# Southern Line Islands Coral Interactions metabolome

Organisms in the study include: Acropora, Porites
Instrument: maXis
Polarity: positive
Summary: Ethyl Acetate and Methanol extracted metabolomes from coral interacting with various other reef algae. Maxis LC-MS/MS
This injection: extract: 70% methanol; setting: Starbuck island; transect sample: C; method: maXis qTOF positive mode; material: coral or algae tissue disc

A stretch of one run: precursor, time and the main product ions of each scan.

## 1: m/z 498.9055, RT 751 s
{154.064, 112},{158.965, 999},{219.219, 135},{226.949, 506},{257.145, 156},{259.285, 125}
{282.342, 115},{288.134, 112},{361.150, 115},{366.910, 128},{385.271, 135},{429.256, 120}
{433.291, 112},{441.326, 133},{441.390, 112},{443.278, 166},{445.296, 118},{467.305, 148}
{478.521, 210},{495.327, 156},{495.571, 225},{496.342, 230},{496.546, 619},{496.807, 179}
{496.841, 179},{497.235, 146},{497.277, 204},{497.350, 210}

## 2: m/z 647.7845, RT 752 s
{106.972, 372},{185.139, 372},{226.951, 464},{236.099, 359},{257.206, 424},{266.855, 340}
{272.703, 346},{277.132, 294},{330.242, 300},{348.296, 307},{362.928, 333},{363.935, 340}
{365.181, 307},{378.900, 405},{422.295, 300},{430.917, 300},{446.881, 320},{447.899, 588}
{478.280, 300},{489.391, 353},{511.127, 307},{579.305, 327},{611.884, 313},{644.509, 418}
{645.432, 470},{645.508, 600},{645.564, 999},{647.786, 920}

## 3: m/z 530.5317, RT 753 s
{83.973, 727},{205.125, 558},{234.231, 623},{238.122, 610},{241.172, 623},{253.140, 558}
{275.270, 727},{279.154, 675},{279.187, 571},{284.295, 597},{295.173, 999},{321.248, 558}
{333.273, 740},{343.178, 558},{376.334, 610},{388.194, 584},{418.028, 688},{461.368, 818}
{473.353, 571},{475.269, 610},{485.362, 584},{521.161, 584},{527.399, 636},{527.452, 649}
{527.588, 584},{528.387, 688},{528.453, 921},{528.544, 831}

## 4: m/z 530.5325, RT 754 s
{123.034, 500},{132.988, 737},{159.973, 547},{185.036, 500},{195.097, 511},{219.063, 571}
{223.096, 571},{235.126, 749},{247.097, 523},{257.072, 666},{263.129, 500},{277.146, 511}
{293.169, 571},{295.170, 999},{318.204, 511},{439.540, 618},{443.349, 701},{461.357, 523}
{463.270, 547},{464.234, 595},{465.204, 606},{469.368, 523},{471.352, 796},{473.388, 654}
{477.776, 583},{513.430, 511},{527.410, 666},{528.375, 511}

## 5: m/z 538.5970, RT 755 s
{133.995, 285},{151.148, 274},{163.003, 252},{221.159, 247},{225.155, 258},{249.181, 263}
{254.282, 758},{257.261, 274},{282.315, 972},{283.269, 258},{284.291, 461},{285.302, 247}
{298.313, 390},{307.156, 379},{325.199, 291},{341.209, 263},{347.176, 318},{403.171, 280}
{419.266, 417},{457.896, 252},{463.308, 274},{493.539, 252},{495.265, 357},{535.562, 258}
{536.029, 280},{536.573, 417},{536.826, 318},{538.593, 999}

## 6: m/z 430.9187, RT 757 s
{108.053, 139},{125.027, 131},{125.105, 93},{151.036, 108},{158.964, 815},{193.084, 87}
{207.109, 108},{226.950, 999},{227.957, 149},{228.953, 89},{233.844, 122},{235.210, 114}
{249.974, 91},{275.161, 95},{287.121, 93},{319.186, 89},{332.184, 116},{333.237, 91}
{357.148, 100},{357.200, 89},{367.009, 89},{367.963, 118},{371.292, 91},{373.272, 151}
{373.301, 106},{413.244, 91},{428.315, 97},{429.283, 417}

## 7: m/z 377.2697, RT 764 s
{95.101, 290},{137.056, 216},{175.950, 265},{193.089, 271},{207.144, 247},{226.954, 228}
{233.078, 216},{246.115, 216},{248.105, 247},{248.127, 222},{251.117, 228},{262.752, 345}
{275.108, 228},{277.172, 216},{309.164, 253},{316.164, 284},{318.227, 228},{319.199, 284}
{321.255, 216},{333.217, 284},{348.245, 234},{359.152, 302},{360.269, 351},{361.177, 240}
{361.294, 234},{375.237, 999},{375.285, 296},{375.302, 228}

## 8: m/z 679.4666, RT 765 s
{132.984, 176},{133.082, 165},{137.133, 161},{158.962, 168},{175.130, 202},{203.024, 191}
{208.075, 191},{226.955, 842},{263.133, 210},{270.972, 299},{273.167, 180},{286.107, 165}
{305.166, 195},{319.232, 180},{353.067, 161},{409.269, 168},{415.156, 161},{479.295, 183}
{557.341, 195},{577.815, 183},{603.407, 168},{605.408, 172},{607.386, 176},{608.391, 225}
{613.395, 187},{663.453, 359},{677.441, 382},{679.460, 999}

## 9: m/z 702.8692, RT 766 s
{175.133, 125},{185.117, 141},{211.063, 141},{224.275, 159},{226.951, 453},{226.993, 139}
{249.065, 170},{251.130, 141},{264.173, 136},{291.237, 156},{294.940, 303},{346.260, 150}
{362.928, 999},{373.159, 153},{430.913, 982},{445.364, 127},{498.897, 311},{564.379, 147}
{566.880, 303},{633.402, 141},{699.411, 175},{699.506, 215},{699.567, 300},{699.601, 258}
{700.023, 156},{700.499, 198},{700.568, 192},{700.617, 238}

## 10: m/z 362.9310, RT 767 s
{129.056, 190},{153.095, 163},{158.964, 999},{160.966, 218},{191.087, 278},{193.080, 174}
{195.058, 178},{209.081, 198},{226.951, 313},{228.988, 182},{257.938, 166},{263.201, 182}
{275.161, 274},{277.172, 198},{282.821, 206},{289.216, 210},{293.172, 206},{301.105, 186}
{303.193, 170},{305.213, 186},{307.151, 202},{317.801, 206},{319.183, 206},{319.236, 178}
{322.212, 170},{361.167, 278},{361.232, 801},{361.271, 967}

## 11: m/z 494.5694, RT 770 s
{123.094, 58},{125.056, 47},{141.091, 46},{149.129, 49},{158.965, 90},{163.155, 71}
{221.079, 50},{226.952, 79},{253.067, 53},{261.147, 45},{295.121, 55},{318.240, 45}
{325.395, 53},{331.202, 51},{359.185, 70},{365.155, 53},{374.220, 46},{405.227, 52}
{419.221, 47},{426.239, 52},{439.193, 52},{447.196, 47},{451.263, 58},{461.318, 52}
{491.319, 50},{492.321, 64},{492.523, 46},{494.565, 999}

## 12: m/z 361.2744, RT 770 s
{123.041, 247},{134.057, 259},{158.819, 272},{158.964, 999},{161.021, 209},{178.127, 253}
{180.988, 285},{186.857, 266},{193.078, 278},{200.017, 171},{207.137, 234},{249.181, 285}
{249.851, 177},{262.184, 240},{268.291, 202},{271.154, 209},{277.178, 272},{285.296, 202}
{293.169, 196},{300.152, 202},{301.166, 209},{301.201, 196},{305.216, 316},{314.191, 285}
{317.177, 215},{359.199, 266},{359.249, 183},{361.271, 215}

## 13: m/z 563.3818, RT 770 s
{123.116, 152},{158.965, 634},{216.923, 145},{223.132, 188},{226.951, 999},{233.041, 145}
{281.076, 207},{284.297, 388},{299.304, 149},{305.200, 191},{333.273, 142},{386.216, 155}
{427.316, 145},{443.387, 142},{451.242, 142},{472.417, 165},{492.544, 223},{495.288, 239}
{522.579, 158},{530.237, 197},{543.440, 162},{552.872, 152},{560.359, 194},{560.466, 201}
{560.516, 217},{561.330, 482},{561.367, 802},{561.875, 184}

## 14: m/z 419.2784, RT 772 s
{57.926, 96},{125.056, 135},{148.932, 99},{149.105, 103},{169.049, 94},{181.077, 159}
{205.085, 141},{233.111, 156},{249.112, 107},{249.143, 94},{253.140, 99},{274.158, 124}
{281.102, 103},{289.209, 96},{293.137, 171},{309.167, 96},{313.200, 122},{317.180, 129}
{319.228, 111},{362.156, 99},{362.206, 103},{380.177, 94},{387.461, 105},{390.051, 105}
{417.261, 176},{417.306, 195},{417.337, 171},{419.275, 999}

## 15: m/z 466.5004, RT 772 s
{119.090, 51},{147.003, 44},{161.100, 61},{169.047, 49},{172.114, 49},{214.217, 55}
{219.136, 48},{228.231, 85},{240.263, 52},{242.249, 149},{251.120, 66},{256.259, 48}
{256.307, 48},{280.202, 50},{293.135, 54},{305.207, 50},{308.076, 48},{333.277, 45}
{365.200, 57},{397.238, 46},{406.206, 45},{408.475, 54},{418.227, 51},{447.310, 47}
{457.210, 54},{463.299, 149},{464.301, 145},{466.498, 999}

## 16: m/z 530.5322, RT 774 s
{123.096, 48},{174.063, 41},{175.958, 39},{180.104, 36},{192.040, 37},{196.144, 50}
{226.955, 43},{235.064, 41},{253.143, 37},{289.142, 36},{291.179, 48},{297.126, 36}
{317.205, 36},{333.205, 37},{361.269, 42},{441.385, 41},{461.350, 43},{471.341, 49}
{471.421, 51},{476.185, 40},{513.074, 41},{526.866, 46},{527.440, 104},{528.314, 47}
{528.380, 43},{528.426, 74},{528.550, 59},{530.525, 999}

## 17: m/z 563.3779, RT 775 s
{115.074, 84},{158.963, 348},{226.951, 999},{228.973, 96},{251.125, 107},{254.287, 120}
{279.194, 79},{284.306, 91},{285.300, 80},{337.170, 84},{363.287, 79},{417.203, 84}
{458.408, 82},{459.794, 79},{494.322, 80},{500.533, 100},{502.472, 80},{510.561, 101}
{517.379, 82},{520.586, 133},{539.352, 84},{560.334, 101},{560.458, 126},{561.343, 379}
{561.417, 168},{561.433, 98},{561.583, 89},{563.374, 577}

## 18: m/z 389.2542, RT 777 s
{99.049, 51},{107.083, 49},{121.093, 47},{121.966, 50},{149.020, 50},{178.989, 50}
{183.963, 47},{193.087, 61},{195.061, 86},{219.133, 52},{221.114, 66},{223.123, 58}
{232.104, 56},{251.200, 52},{254.783, 64},{255.114, 51},{261.141, 49},{272.136, 49}
{279.014, 52},{283.152, 50},{289.145, 58},{295.187, 49},{297.160, 47},{323.152, 54}
{332.192, 60},{371.197, 56},{387.235, 150},{389.250, 999}

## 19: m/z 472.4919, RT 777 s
{116.057, 242},{149.095, 129},{159.078, 147},{172.115, 523},{180.155, 147},{198.997, 129}
{200.958, 168},{235.126, 150},{251.237, 135},{260.238, 141},{270.094, 161},{271.056, 135}
{282.212, 129},{332.380, 132},{338.376, 135},{363.161, 159},{375.281, 138},{375.327, 135}
{376.226, 203},{385.243, 132},{399.268, 138},{403.294, 135},{411.289, 132},{415.246, 132}
{417.223, 197},{430.276, 191},{431.383, 138},{472.489, 999}

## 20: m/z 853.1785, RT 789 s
{118.956, 173},{158.965, 156},{181.117, 163},{220.210, 156},{225.068, 156},{226.952, 517}
{270.974, 212},{347.193, 149},{347.221, 149},{349.201, 284},{362.920, 333},{374.987, 153}
{378.899, 389},{430.914, 333},{446.888, 475},{468.954, 153},{498.905, 205},{532.950, 166}
{556.862, 149},{634.881, 205},{702.852, 229},{724.723, 205},{759.376, 153},{785.223, 163}
{807.986, 236},{849.516, 156},{851.561, 191},{853.172, 999}

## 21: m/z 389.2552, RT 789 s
{109.111, 123},{111.005, 144},{113.057, 114},{123.945, 132},{172.070, 105},{177.127, 120}
{185.125, 96},{193.084, 72},{198.133, 138},{225.092, 111},{248.167, 177},{273.164, 114}
{274.993, 111},{297.204, 111},{299.156, 150},{317.236, 99},{319.147, 120},{319.186, 84}
{319.228, 150},{325.320, 162},{335.227, 102},{361.199, 78},{371.220, 93},{373.263, 84}
{381.175, 105},{387.228, 111},{387.297, 102},{389.250, 999}

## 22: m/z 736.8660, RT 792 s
{79.104, 221},{181.051, 405},{226.951, 999},{226.975, 231},{253.067, 883},{254.069, 221}
{271.082, 620},{325.080, 221},{362.922, 547},{365.201, 273},{383.214, 484},{396.933, 237}
{399.244, 210},{430.916, 541},{464.856, 210},{475.290, 258},{483.273, 210},{495.337, 221}
{498.917, 263},{515.882, 210},{521.257, 231},{562.895, 216},{566.898, 342},{597.398, 216}
{634.865, 231},{667.419, 352},{668.839, 231},{702.856, 473}

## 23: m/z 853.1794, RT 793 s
{122.923, 203},{137.131, 203},{158.964, 233},{174.948, 208},{226.958, 375},{227.959, 233}
{242.927, 294},{244.930, 238},{304.891, 269},{310.915, 238},{348.147, 243},{362.915, 203}
{375.041, 198},{430.911, 299},{431.292, 274},{442.865, 203},{446.875, 446},{446.909, 249}
{447.891, 208},{465.263, 198},{566.894, 208},{575.420, 208},{645.330, 218},{669.559, 254}
{719.134, 228},{808.026, 198},{839.567, 279},{853.167, 999}

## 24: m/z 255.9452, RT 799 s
{95.920, 384},{96.995, 428},{103.908, 357},{128.063, 339},{132.905, 392},{137.033, 357}
{137.093, 490},{140.918, 937},{141.922, 384},{142.919, 446},{144.906, 401},{145.912, 392}
{158.928, 999},{164.985, 598},{167.037, 366},{168.088, 384},{178.082, 339},{178.117, 339}
{181.949, 392},{183.911, 339},{189.864, 330},{194.916, 473},{203.850, 366},{211.931, 490}
{217.865, 384},{221.867, 446},{244.927, 419},{250.865, 384}

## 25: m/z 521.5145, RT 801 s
{106.953, 257},{307.147, 291},{308.209, 354},{335.183, 354},{346.838, 268},{376.971, 291}
{395.484, 531},{398.993, 257},{409.844, 251},{413.260, 257},{424.499, 251},{424.974, 457}
{433.502, 314},{435.468, 251},{442.483, 999},{452.003, 297},{453.999, 314},{455.280, 257}
{473.850, 308},{491.710, 291},{498.494, 759},{498.597, 303},{506.938, 297},{507.499, 445}
{508.007, 325},{515.827, 263},{518.991, 285},{519.356, 280}

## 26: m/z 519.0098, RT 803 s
{117.088, 344},{147.003, 370},{187.115, 422},{251.117, 431},{292.287, 474},{294.186, 396}
{359.065, 465},{380.869, 344},{391.137, 336},{424.491, 362},{428.655, 362},{431.879, 379}
{442.482, 482},{445.246, 362},{447.138, 336},{450.494, 577},{451.485, 775},{453.384, 336}
{457.206, 388},{461.874, 370},{464.251, 439},{466.329, 465},{489.973, 413},{493.009, 362}
{498.496, 999},{499.006, 396},{507.495, 413},{517.275, 577}

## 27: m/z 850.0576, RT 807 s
{135.050, 168},{268.154, 73},{309.240, 177},{315.134, 104},{322.819, 114},{521.120, 136}
{532.849, 223},{538.293, 154},{579.093, 127},{594.637, 109},{647.678, 154},{658.231, 232}
{660.802, 268},{676.768, 141},{689.179, 250},{728.725, 136},{738.666, 91},{753.765, 141}
{758.696, 123},{778.600, 150},{779.199, 54},{793.857, 145},{796.613, 109},{808.008, 999}
{808.987, 345},{809.065, 123},{809.665, 54},{842.078, 104}

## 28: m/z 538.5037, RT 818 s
{109.103, 276},{150.966, 210},{152.996, 232},{173.014, 226},{186.226, 215},{186.993, 226}
{225.000, 204},{252.140, 199},{310.165, 215},{330.264, 342},{332.315, 193},{376.461, 243}
{386.474, 844},{386.983, 221},{395.488, 999},{395.994, 215},{399.936, 210},{404.485, 281}
{409.897, 232},{412.961, 199},{424.486, 193},{442.477, 342},{446.254, 243},{451.497, 221}
{451.996, 248},{481.249, 270},{489.907, 237},{507.498, 199}

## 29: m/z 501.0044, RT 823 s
{181.045, 363},{208.896, 436},{254.015, 381},{289.720, 409},{294.899, 327},{298.802, 463}
{322.891, 372},{344.858, 327},{365.752, 291},{389.890, 272},{391.279, 272},{394.988, 91}
{396.429, 409},{404.895, 345},{411.785, 363},{422.271, 445},{427.827, 281},{432.827, 300}
{438.893, 427},{440.855, 227},{448.937, 472},{456.385, 263},{457.227, 200},{458.838, 245}
{463.818, 263},{465.487, 381},{497.979, 999}

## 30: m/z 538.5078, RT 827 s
{168.982, 285},{202.803, 361},{225.006, 437},{239.130, 420},{292.798, 411},{300.839, 319}
{312.961, 378},{339.978, 327},{348.976, 420},{368.788, 285},{368.903, 277},{368.981, 386}
{386.476, 411},{395.485, 999},{398.791, 302},{423.831, 369},{424.475, 705},{428.865, 277}
{433.932, 302},{442.477, 336},{450.959, 395},{451.495, 395},{480.498, 420},{489.263, 403}
{498.499, 470},{507.496, 327},{509.796, 319},{513.123, 285}
